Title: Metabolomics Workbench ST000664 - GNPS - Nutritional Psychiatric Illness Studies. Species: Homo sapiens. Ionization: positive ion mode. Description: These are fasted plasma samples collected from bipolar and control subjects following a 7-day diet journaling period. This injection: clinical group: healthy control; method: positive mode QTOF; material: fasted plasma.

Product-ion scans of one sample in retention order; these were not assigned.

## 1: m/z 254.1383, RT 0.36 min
219.0882 100
191.0949 91
145.0920 53
163.0660 43
117.0627 30
173.0857 13
107.0439 7
115.0479 5
91.0492 5
155.0763 4

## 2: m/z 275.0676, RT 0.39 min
275.0684 100
116.8918 8
114.8950 4
94.9296 4
217.0171 3
192.9669 3
135.0044 2

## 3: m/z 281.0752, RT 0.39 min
116.8917 100
167.0826 28
114.8961 27
112.8993 15
138.9407 13
138.9314 7

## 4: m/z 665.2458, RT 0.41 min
665.2472 100
315.1344 47
587.2239 33
482.9178 27
529.2026 26
315.0997 24
443.1371 24
647.2385 23
321.0067 17
605.2347 16
319.0162 16
302.9407 14
333.1092 13
605.0688 13
218.9430 13
292.8761 12
652.8672 12
234.9160 11
304.9460 10
500.9870 9
629.2076 9
332.8972 9
567.3217 9
529.2269 8
297.1382 8
138.9400 8
303.0315 8
647.2125 8

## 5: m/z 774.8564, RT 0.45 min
774.8524 100
496.9016 74
316.9200 70
578.9067 53
594.8763 49
676.8760 46
480.9262 31
398.9233 30
234.9178 30
414.8979 29
218.9432 26
332.8949 25
136.9391 17
300.9414 10
610.8434 10
594.9033 9
677.0331 9
512.8904 8
676.9136 7
676.9393 6
714.7057 5
676.8006 5
512.8009 5
714.8655 5
300.9618 4
512.8714 4
382.9483 4
176.8761 4

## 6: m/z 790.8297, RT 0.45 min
790.8344 100
594.8689 90
316.9171 88
610.8484 64
332.8946 60
496.9009 60
512.8795 53
414.8943 51
692.9143 35
692.8415 32
234.9158 24
218.9426 24
136.9374 18
626.8264 16
300.9476 16
398.9354 14
692.7647 13
512.9044 11
496.9258 10
692.8726 9
686.7702 9
512.8571 9
398.9200 8
730.8365 8
319.0170 6
316.8453 6
450.8664 6
730.8117 6

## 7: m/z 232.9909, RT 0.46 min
232.9925 100
69.0473 4
150.9748 3
171.1255 3
149.0622 2
105.0481 1
215.1440 1

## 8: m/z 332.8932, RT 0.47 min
136.9406 100
234.9182 63
332.8954 15
251.1024 5

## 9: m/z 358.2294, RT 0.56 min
358.2276 100
342.1942 14
341.0927 14
256.9652 6
343.1992 4
256.1060 3
251.1452 2
315.1795 2
272.1415 2
255.1062 1
341.2147 1
298.1191 1
133.0989 1
215.0881 1
197.0844 1
217.0203 1
340.2274 1
326.1672 1
323.2316 1
314.1772 1
163.0759 1
152.0570 1
267.1899 1
137.1370 1
121.1042 1

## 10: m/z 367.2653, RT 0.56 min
284.2015 100
310.2158 40
324.2358 28
323.0103 18
322.2245 14
285.0380 13
309.1367 10
263.0168 10
251.1072 6

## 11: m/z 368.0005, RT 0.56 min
368.0027 100
278.0043 16
322.0125 15
164.9604 6
264.9901 5
236.0254 5
149.0227 5
101.0598 5
324.0092 4
278.0250 4
263.9882 4
308.1239 3
307.9802 3
283.0637 3
236.0405 2
192.0086 2
286.1148 1

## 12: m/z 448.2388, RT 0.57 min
448.2400 100
297.1362 74
133.0648 57
431.2036 42
279.1274 25
59.0627 20
105.0712 13
387.1895 10
60.0635 7
372.0489 7
268.0777 6
430.3248 5
411.9658 5
195.0321 5
254.1119 4
431.1726 4

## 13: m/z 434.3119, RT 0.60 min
417.2178 100
434.3117 65
119.0863 39
120.0897 26
135.0807 14
136.0840 11
59.0631 10
121.0922 7
283.1435 6
282.1432 5
137.0865 5

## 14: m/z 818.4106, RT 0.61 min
415.2110 100
432.2382 47
387.1801 28
818.4090 20
404.2061 15
119.0856 12
281.1383 6

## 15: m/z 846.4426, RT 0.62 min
415.2104 100
432.2371 43
846.4396 17
119.0861 11
281.1382 7

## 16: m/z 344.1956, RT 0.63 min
59.0626 100
344.1967 100
286.1422 64
327.0757 43
201.0554 32
115.0535 6
327.1997 6
98.9820 6
135.0439 6
85.0300 5
328.1771 5

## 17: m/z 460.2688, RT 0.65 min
460.2664 100
415.2071 67
119.0855 37
135.0804 13
281.1387 7

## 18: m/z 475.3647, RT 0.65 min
475.3633 100
376.2610 79
59.0631 77
60.0662 17
100.1138 8
302.1779 4

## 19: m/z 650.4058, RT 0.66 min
650.4036 100
219.1750 62
415.2082 35
119.0855 11
456.1858 9
432.2486 5
587.0405 5
453.1647 4
236.1974 4
337.1071 4
414.2144 3
295.1053 3

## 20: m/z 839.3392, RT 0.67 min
453.1656 100
425.1350 29
839.3331 14

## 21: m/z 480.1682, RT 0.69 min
195.0349 100
286.1440 25
480.1675 22
116.9675 20
445.3313 9
427.3233 5
201.0573 4

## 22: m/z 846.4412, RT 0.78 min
415.2115 100
432.2380 31
846.4406 11
119.0859 10
281.1382 6

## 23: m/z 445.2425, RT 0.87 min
445.2415 100
59.0633 28
427.3254 5
195.0411 3
202.9635 3
296.9973 3
220.9753 3
392.3187 2
384.9858 2
116.9719 2
333.0999 2
315.0860 1
325.2033 1
428.1314 1

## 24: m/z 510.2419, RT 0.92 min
451.1650 100
493.2088 88
395.0993 37
331.1298 27
510.2354 19
387.1922 18
433.1527 15
377.0898 11

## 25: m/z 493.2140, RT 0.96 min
493.2180 100
451.1645 66
395.1007 31
331.1311 27
433.1535 21
217.0158 18
195.0358 16
476.2995 14
59.0618 13
377.0944 12
387.1934 11
420.2408 9
175.0155 7
364.1773 6
476.3203 5
165.0311 5
475.3389 3
475.3820 3
369.1852 3
116.9626 3

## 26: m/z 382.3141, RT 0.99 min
365.2908 100
382.3158 51
239.1546 26
365.1854 21
133.0862 19
89.0628 12
364.1936 10
177.1147 9
347.2557 7
149.0291 6
264.2702 6
71.0872 5

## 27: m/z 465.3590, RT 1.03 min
447.3441 100
429.3323 64
401.3375 21
411.3268 19
279.2322 13
405.3322 10
430.3300 9
419.3532 9
263.1266 9
405.1560 9
387.3324 9
385.2855 9
397.2030 8
59.0629 8
385.3030 8
383.3324 8
195.0359 8
463.7395 8
187.1447 8
356.2881 8
383.1125 7
405.2382 7
401.3542 7
201.1702 7
342.0169 7
175.1489 6
404.9912 6
299.2379 6

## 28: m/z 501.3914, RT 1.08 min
419.1846 100
360.2540 50
396.9652 46
59.0643 35
195.0347 32
483.2622 32
483.2766 32
360.2742 29
483.3768 26
484.3265 19
484.3423 19
171.1150 19
466.3533 19
457.2473 19
443.2939 18
173.1352 15
163.1531 15
119.0891 13
97.1036 11
375.9735 11
160.9943 11
357.2693 11
465.3892 10
135.1153 10
121.1004 10
233.2211 9
175.1485 8
133.0993 7

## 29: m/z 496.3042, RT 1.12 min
496.3052 100
263.1295 49
397.2024 48
100.1118 25
119.0849 10
283.1804 6
461.3672 6
184.0760 5
437.1932 5
186.0744 5
479.3739 4
83.0877 4
133.0864 3
293.1771 3
283.1652 2
415.3611 2
55.0568 2

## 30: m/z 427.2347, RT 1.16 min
427.2365 100
59.0618 38
233.0097 2
100.1130 2

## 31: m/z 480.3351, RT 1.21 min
480.3311 100
471.8271 76
445.3331 35
420.1793 28
463.3308 24
133.0894 23
223.0632 22
281.0433 18
471.8588 18
184.0748 14
207.0307 13
463.2208 12
247.9298 11
247.2030 11
371.1057 11
89.0613 9
426.3502 8
420.2061 7
281.0579 6
231.0942 6
463.3597 4

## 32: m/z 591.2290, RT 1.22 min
195.0354 100
591.2229 19
116.9680 8
532.2656 6

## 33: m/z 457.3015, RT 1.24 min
457.2968 100
59.0620 99
314.9792 36
133.1027 28
119.0877 26
439.3503 22
293.0004 18
423.2426 16
396.9697 16
396.9856 16
59.0719 14
161.1247 13
199.1549 8
60.0630 6

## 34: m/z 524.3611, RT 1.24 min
524.3612 100
489.3582 37
515.8511 24
470.4185 14
507.3703 11
121.0664 9
452.7896 7
89.0673 6
165.0912 4
133.0834 3
247.2138 3
71.0864 2

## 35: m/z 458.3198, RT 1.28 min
458.3196 100
449.8095 64
405.3406 34
377.3438 24
423.3532 21
165.0909 13
441.3624 12
395.3470 11
177.1092 10
386.7443 9
121.0652 8
441.1674 8
441.3394 8
399.2532 8
397.1981 8
133.0849 7
315.9818 7
279.2273 6
119.0871 6
59.0647 6
161.1346 6
147.0851 6
221.1366 6
191.1154 5
57.0709 5
71.0879 5
263.2339 5
387.3290 5

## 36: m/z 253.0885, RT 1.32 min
195.0362 100
116.9682 80
59.0628 32
253.0901 9
134.9812 5
114.9537 4

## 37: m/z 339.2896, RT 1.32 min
339.2889 100
256.9615 38
274.9843 23
158.9990 22
322.2418 21
98.9738 15
219.0184 14
278.9437 10
279.0481 10
180.9752 8
67.0569 8
57.0747 7
177.0204 6
59.0622 4
116.9634 3
109.1005 3
265.2483 3
181.0996 2

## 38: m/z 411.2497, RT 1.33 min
411.2505 100
217.0169 23
149.0227 10
394.2273 8
291.1649 7
293.0127 5
150.0299 4
376.2910 3
232.9824 2
133.1075 2
217.1146 2

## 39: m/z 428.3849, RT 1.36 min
428.3853 100
411.2171 29
59.0640 27
263.1288 15
277.1441 13
411.2508 7
133.1051 4

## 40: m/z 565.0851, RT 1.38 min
371.0537 100
195.0350 30
329.0054 16
310.9978 8

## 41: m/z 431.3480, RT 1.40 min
59.0636 100
431.3524 98
237.0864 19
195.0355 11

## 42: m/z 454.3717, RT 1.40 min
454.3703 100
283.1730 69
437.3543 40
133.0856 22
419.3245 19
177.1105 15
89.0626 12
149.0238 7
401.3055 6
437.2744 5
436.3850 4
306.1457 3
239.1437 3
123.0779 3

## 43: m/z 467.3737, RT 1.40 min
467.3797 100
431.3646 68
413.3541 39
403.3523 30
414.3130 28
273.2670 28
273.0169 26
449.3496 25
259.2064 14
449.3699 14
317.2534 11
159.1161 8
272.2618 7
431.3406 4
389.3363 4
273.1743 4

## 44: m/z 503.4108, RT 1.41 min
486.3475 100
362.2785 63
360.2055 29
485.2861 26
133.0854 21
292.2439 16
134.0886 11
89.0594 9
292.2260 9
361.2814 8
247.2047 8
331.2757 7
442.2436 7
270.2254 7
245.2248 6
248.2097 6
121.0671 5
166.0941 5
291.2372 5
485.3104 5

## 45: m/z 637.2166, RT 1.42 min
637.2197 100
59.0629 14
620.4334 12
577.3782 9
619.4327 5
559.3745 3
494.3146 2
540.3112 2
184.0715 2
635.1707 1
115.0736 1
121.0613 1
595.3873 1
127.1459 1

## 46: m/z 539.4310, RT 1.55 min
521.4193 100
539.4252 47
503.4064 43
391.3536 17
504.4102 17
379.2834 8
485.3965 8
393.3702 6
279.2272 5
467.3827 5
522.4213 5
486.4091 4
361.2745 4

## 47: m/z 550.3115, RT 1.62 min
550.3064 100
533.2934 85
184.0750 33
309.1245 16
119.0847 13
237.1594 11
133.0628 9
309.1465 7
133.0738 7
273.1958 7
119.0973 6
186.0695 6
313.2808 5
135.0781 5
135.0874 5
104.1134 4

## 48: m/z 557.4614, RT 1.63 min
372.2310 100
522.4236 85
371.2288 75
540.4312 49
133.0858 32
504.4113 27
499.3509 18
177.1126 17
89.0614 16
392.3624 8
134.0910 7
178.1149 7
486.3999 6
526.3055 5
468.3902 5
406.3769 5
222.1440 5
394.3821 4
498.3406 4

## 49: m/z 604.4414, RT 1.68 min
604.4393 100
546.3516 53
587.4109 23
305.2472 6
447.2585 6
184.0718 6
519.3281 4
528.3461 4
507.4360 4
133.0881 4
177.1108 3
89.0604 2
460.2527 2

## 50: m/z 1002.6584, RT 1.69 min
1002.6572 100
991.6745 25
496.3418 16
518.3187 15
991.7066 12
478.3256 5
614.4535 4
616.1706 3
534.3264 3
534.2859 2
104.1095 2
991.6282 2
597.2787 2
522.3563 1
519.3430 1

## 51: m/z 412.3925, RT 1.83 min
412.3943 100
59.0642 75
232.9852 17
293.0044 16
377.3130 13
217.0155 13
352.0419 7
218.0225 6
293.1733 6
359.2910 4
